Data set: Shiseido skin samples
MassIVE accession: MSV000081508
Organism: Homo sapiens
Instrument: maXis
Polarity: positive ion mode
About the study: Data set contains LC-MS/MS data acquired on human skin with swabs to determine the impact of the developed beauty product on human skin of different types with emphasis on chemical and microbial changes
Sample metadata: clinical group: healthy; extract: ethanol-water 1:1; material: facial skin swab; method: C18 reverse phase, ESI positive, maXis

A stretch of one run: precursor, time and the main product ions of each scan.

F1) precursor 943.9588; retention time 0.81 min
strong (>30%): 582.9114 619.2704 713.2629 717.6428 753.7252 766.8479 879.7415
medium (5-30%): 306.9747 413.1300 478.3259 829.6502

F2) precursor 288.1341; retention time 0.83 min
strong (>30%): 228.1249 246.0971
medium (5-30%): 88.9407 95.0911 123.0767 141.0918 148.0564 179.0310 184.9423 238.8808 241.0437 242.0402 242.1301 246.9040 261.0452 272.0168
weak (<5%): 98.0907 269.1539

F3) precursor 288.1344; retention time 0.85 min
strong (>30%): 95.0867 148.0616 157.0799 202.1043 210.9907 220.9366 228.1265 242.1415 255.1330 259.0698 266.9480 272.9204
medium (5-30%): 271.2583

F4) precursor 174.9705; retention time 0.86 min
strong (>30%): 116.9760 139.9543 169.0402

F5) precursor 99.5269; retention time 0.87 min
strong (>30%): 88.0223 97.0257
medium (5-30%): 97.1268

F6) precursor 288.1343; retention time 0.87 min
strong (>30%): 88.0378 95.0818 135.0444 136.9215 148.0610 155.0918 157.0803 189.0417 200.9969 224.1249 228.1160 229.1316 241.0372 242.1567
medium (5-30%): 149.0619 182.1152 210.9150 260.9313

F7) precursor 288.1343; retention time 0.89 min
strong (>30%): 88.0762 123.0779 130.0496 148.0612 157.0810 215.7840 223.1307 228.1216 229.1321 242.1373 243.1404 269.9214 272.1565
medium (5-30%): 124.1289 132.1021 173.0054 237.0552 241.0422 253.2182 259.0445 266.9055

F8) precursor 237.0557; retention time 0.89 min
strong (>30%): 191.0562 209.0674 219.0525
medium (5-30%): 153.1673 173.0463 182.9117 207.0571 212.9326 217.9463 220.0575 223.1050

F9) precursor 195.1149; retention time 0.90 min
strong (>30%): 89.0561 125.0752 133.0872 149.9764 174.9659 175.0381 176.9824 177.9787

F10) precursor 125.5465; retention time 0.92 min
strong (>30%): 82.0608 97.0046 106.9603 117.9584

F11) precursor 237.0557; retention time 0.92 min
strong (>30%): 209.0670 219.0531
medium (5-30%): 112.9896 115.0066 148.9879 149.0126 175.1058 181.0482 189.0413 202.9289 218.9403 219.0200 224.9161
weak (<5%): 101.0668 220.0562

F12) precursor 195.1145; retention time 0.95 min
strong (>30%): 158.9702 176.9786
medium (5-30%): 107.0923 135.0471 151.0932 175.9638 177.1172 179.0111

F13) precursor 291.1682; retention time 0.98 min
strong (>30%): 157.0833
medium (5-30%): 158.0847 160.0559 235.9012 273.1957
weak (<5%): 151.0852

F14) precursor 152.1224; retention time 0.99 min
strong (>30%): 106.9966 117.0894 135.1001
medium (5-30%): 108.9644 124.9994 133.0134

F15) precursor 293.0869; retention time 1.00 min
strong (>30%): 157.0829 160.0609
medium (5-30%): 114.0554 132.0625 133.0668 158.1222 159.0845 164.9267 173.1288 194.9004 232.9289 234.9475 237.0635 245.9647 269.0223 291.1466
weak (<5%): 157.1740

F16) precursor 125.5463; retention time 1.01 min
strong (>30%): 84.9766 108.9840 117.0275 122.0226

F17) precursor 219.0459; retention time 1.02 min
strong (>30%): 158.0853 169.0082 173.9296 186.0856 191.0508 200.9229 202.1493 203.1514
medium (5-30%): 198.9504

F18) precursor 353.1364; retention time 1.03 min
strong (>30%): 219.0553 237.0679
medium (5-30%): 147.1161 171.0336 260.0792 261.8415 277.9621 286.8858 295.0731 307.1133 307.1458 308.9153 321.0366 331.2091 335.8534 351.1705
weak (<5%): 239.8046

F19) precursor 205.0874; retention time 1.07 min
strong (>30%): 188.0713
medium (5-30%): 118.0623 144.0775 146.0591 152.9495 159.0933 160.0712 162.0853 184.0708 186.9697 189.0726
weak (<5%): 147.0619 157.1157 186.0061

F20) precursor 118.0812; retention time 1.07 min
strong (>30%): 99.0004
medium (5-30%): 96.9258

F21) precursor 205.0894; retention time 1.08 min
strong (>30%): 188.0699
medium (5-30%): 146.0541 186.9703 187.1028 189.0727
weak (<5%): 93.0691 114.0544 130.0622 132.0798 141.0882 144.0437 159.0959 159.1335 160.0749 163.9426 170.0535 171.0586 181.0134 185.9629 188.0349 197.0060 200.9920

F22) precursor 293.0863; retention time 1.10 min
strong (>30%): 144.9871 157.0833 157.1080 160.0617 216.9334 229.0324 251.9086 268.9099 276.8855 291.1339
medium (5-30%): 138.1282 231.1833 251.2232

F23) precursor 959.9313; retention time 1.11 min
strong (>30%): 247.9330 686.8979 702.9289 723.6923 728.1548 756.7122 765.6914 813.7648 855.1895 859.1227 878.6273
medium (5-30%): 668.2629

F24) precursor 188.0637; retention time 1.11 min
strong (>30%): 125.9833 142.9936 143.0715 146.0596 147.0679 170.9614 180.0167 181.0199
medium (5-30%): 95.9066 103.0626 141.0894

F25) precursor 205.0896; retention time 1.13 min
strong (>30%): 188.0703
medium (5-30%): 114.0517 146.0612 163.0035 170.0591 189.0731
weak (<5%): 144.0808 149.1502 156.9982 159.0927 160.9906 173.9720 185.9687 188.1110 189.0506

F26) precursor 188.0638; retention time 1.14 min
strong (>30%): 146.0555 188.0674
medium (5-30%): 111.0386 118.0699 126.0924 143.9947 144.0758 152.9501 170.0611 170.9604 172.1171 175.0285 176.0645 177.9806

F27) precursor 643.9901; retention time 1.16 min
strong (>30%): 157.0783 377.9031 404.7948 489.3022 524.7844 527.6195 550.7874 556.2405 556.8054 580.8001 582.2183 592.7581 605.7689 622.8084
medium (5-30%): 214.1480 358.0292 543.7265 544.8478 545.3044 545.8262

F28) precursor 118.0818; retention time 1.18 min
strong (>30%): 97.5315 106.5199
medium (5-30%): 108.9275

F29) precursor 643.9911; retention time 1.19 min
strong (>30%): 83.0180 281.1773 366.2009 388.9187 417.9830 429.8601 461.8463 540.9850 565.7848 580.8876 602.9396 642.1189
medium (5-30%): 335.3007 535.8174 539.9291 543.1612 558.8055

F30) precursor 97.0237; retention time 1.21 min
strong (>30%): 78.9961

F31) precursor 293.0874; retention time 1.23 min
strong (>30%): 83.0810 132.0642 167.0315 176.8974 204.9345 232.9179 268.9611 291.1320

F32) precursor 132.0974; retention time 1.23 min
strong (>30%): 86.0953 87.0915 132.1004
medium (5-30%): 100.9003 113.9751

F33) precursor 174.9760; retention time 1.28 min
strong (>30%): 125.0042 138.9628 152.9948
medium (5-30%): 136.1176

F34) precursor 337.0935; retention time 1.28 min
strong (>30%): 261.1052 297.2454 300.9182 310.2362 317.1938 318.8993 326.9267
medium (5-30%): 248.7772 260.2520

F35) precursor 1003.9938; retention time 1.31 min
strong (>30%): 380.4460 943.9915 945.0020
medium (5-30%): 84.9094 157.0749 624.7852 684.2941 719.3080 770.6182 774.9327 810.2554 901.9872 947.0275
weak (<5%): 510.1271 702.0342 930.7205

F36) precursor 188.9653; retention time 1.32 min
strong (>30%): 146.0575 147.0685
medium (5-30%): 84.9584 118.0601 134.9418 144.0779 151.0111 162.0044 172.9733

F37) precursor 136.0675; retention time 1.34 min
strong (>30%): 117.0363 118.9425

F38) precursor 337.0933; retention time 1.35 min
strong (>30%): 230.0879 263.7233 274.8927
medium (5-30%): 296.3056

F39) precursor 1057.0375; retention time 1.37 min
strong (>30%): 943.9896
medium (5-30%): 136.0685 944.1960 944.9915 946.0018
weak (<5%): 544.9597 864.9658 899.7504 922.0271 931.1915 944.1129 944.9233 946.2857 964.5297 1014.2009

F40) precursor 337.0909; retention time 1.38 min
strong (>30%): 151.0259 235.0547 258.8908 260.9182 267.2704 290.0092 296.9159 317.9392

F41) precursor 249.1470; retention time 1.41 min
strong (>30%): 136.0736
medium (5-30%): 137.0659 154.0869 157.9244 206.1703 230.0751 231.0498 233.0383 233.1950 239.0734
weak (<5%): 136.8786 136.9754 196.2355

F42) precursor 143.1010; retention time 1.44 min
strong (>30%): 84.9578 88.9478 125.0954 126.0237 126.0946

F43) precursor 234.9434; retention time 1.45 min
strong (>30%): 191.9390 212.9395 217.0559
medium (5-30%): 194.0035 211.0542

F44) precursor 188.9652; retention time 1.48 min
strong (>30%): 125.9861 143.9982 152.9550 162.0046 170.9620
medium (5-30%): 84.9817 161.0628 181.0409

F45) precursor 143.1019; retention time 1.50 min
strong (>30%): 84.9591 106.9641 126.0991 130.9992 143.1056
medium (5-30%): 83.0245 88.9767 120.9782 125.0889

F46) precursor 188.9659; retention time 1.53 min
strong (>30%): 90.9737 143.9946 162.0067
medium (5-30%): 125.9839 148.9789 151.8602 162.8095 170.9596 173.0051

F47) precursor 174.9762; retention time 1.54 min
strong (>30%): 174.9735
medium (5-30%): 99.9841 115.0777 120.9774 129.9818 156.9464 156.9757 157.9599 157.9805
weak (<5%): 152.9458

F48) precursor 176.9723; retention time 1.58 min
strong (>30%): 119.9359 125.0021 136.0688 140.9591 157.9979 158.9687 160.9788
medium (5-30%): 146.9783 159.9699

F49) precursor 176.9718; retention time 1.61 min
strong (>30%): 176.9756
medium (5-30%): 89.9352 106.9880 126.0029 130.0972 150.0411 158.0155 158.9594 159.9632

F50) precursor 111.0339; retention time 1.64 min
strong (>30%): 90.5232 97.0266 99.5300
medium (5-30%): 98.5108 99.3768 99.5641 99.6280 99.7156 99.7536 108.5397
weak (<5%): 92.1497

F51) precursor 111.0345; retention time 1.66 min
strong (>30%): 96.0128 109.0150

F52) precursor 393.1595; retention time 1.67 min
strong (>30%): 149.0248 250.9519 253.9162 286.9867 305.1451 319.8872 347.3065 361.1462 361.2245 364.9371 381.4135 384.4715 387.7419 390.3702 391.0841 391.2631
medium (5-30%): 353.8847 356.9557

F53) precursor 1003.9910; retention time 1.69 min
strong (>30%): 943.9921 944.9893
medium (5-30%): 83.0187 84.0797 84.9100 181.0770 762.7019 921.9974 943.9147 945.9720 946.0041 980.5786 1003.9998
weak (<5%): 174.9819 393.2758 755.8504 849.5972 856.9910 934.6742

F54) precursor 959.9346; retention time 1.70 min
strong (>30%): 483.9561 494.8290 564.8013 707.7744 752.7505 766.6885 768.6124 769.9700 778.6227 796.6484 886.1499 891.4022 899.9786 957.9796
medium (5-30%): 280.1891 446.7262 521.9979 523.2070 626.0176 813.2634 829.6374 954.7400

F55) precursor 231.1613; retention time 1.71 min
strong (>30%): 95.0806 112.1066 116.0694 193.9398 193.9996 200.0621

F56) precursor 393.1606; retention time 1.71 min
strong (>30%): 150.0233 282.9249 284.8469 294.3637 320.8956 361.1473 361.1867 370.2157
medium (5-30%): 118.8893 303.0918 336.8857 346.3462 351.9947 356.8930 370.9303 377.3563 381.9590

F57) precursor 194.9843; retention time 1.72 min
strong (>30%): 158.9698 176.0088 176.9777
medium (5-30%): 140.9667 154.9665 162.1044 162.1265 175.9659 177.9805
weak (<5%): 179.1168

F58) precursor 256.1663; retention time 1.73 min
strong (>30%): 239.1475
medium (5-30%): 151.0900 182.9257 195.1169 234.9286 240.1767
weak (<5%): 133.0793 133.0997 214.9652 239.8842

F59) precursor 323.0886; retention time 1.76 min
strong (>30%): 122.0813 233.0668 252.0760 277.0940 285.9701 295.1043
medium (5-30%): 136.0703 181.0378 182.0390 194.9080 251.0862 278.0913 278.6955 278.8957 280.1153 297.1044 315.0625
weak (<5%): 236.0424

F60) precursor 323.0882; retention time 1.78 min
strong (>30%): 189.0458 277.0978
medium (5-30%): 119.0078 164.9377 207.0550 208.0613 208.0791 235.8710 251.0734 256.8706 258.9648 265.0921 272.8913 278.1004 295.1141 306.8940
weak (<5%): 265.2943 301.7474

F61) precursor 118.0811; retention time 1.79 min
strong (>30%): 118.0850
medium (5-30%): 116.9665 118.1396

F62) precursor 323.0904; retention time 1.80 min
strong (>30%): 251.0810 277.0947
medium (5-30%): 163.0249 175.1361 207.0515 207.0849 207.1303 233.0632 233.0882 252.0866 278.1043 280.9099 296.1114 296.8706 304.1582
weak (<5%): 277.0272 277.1664

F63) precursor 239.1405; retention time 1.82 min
strong (>30%): 89.0565 133.0844 177.1110 195.1235
medium (5-30%): 107.0678 135.0941 151.0923 207.0672 215.9343
weak (<5%): 222.0178
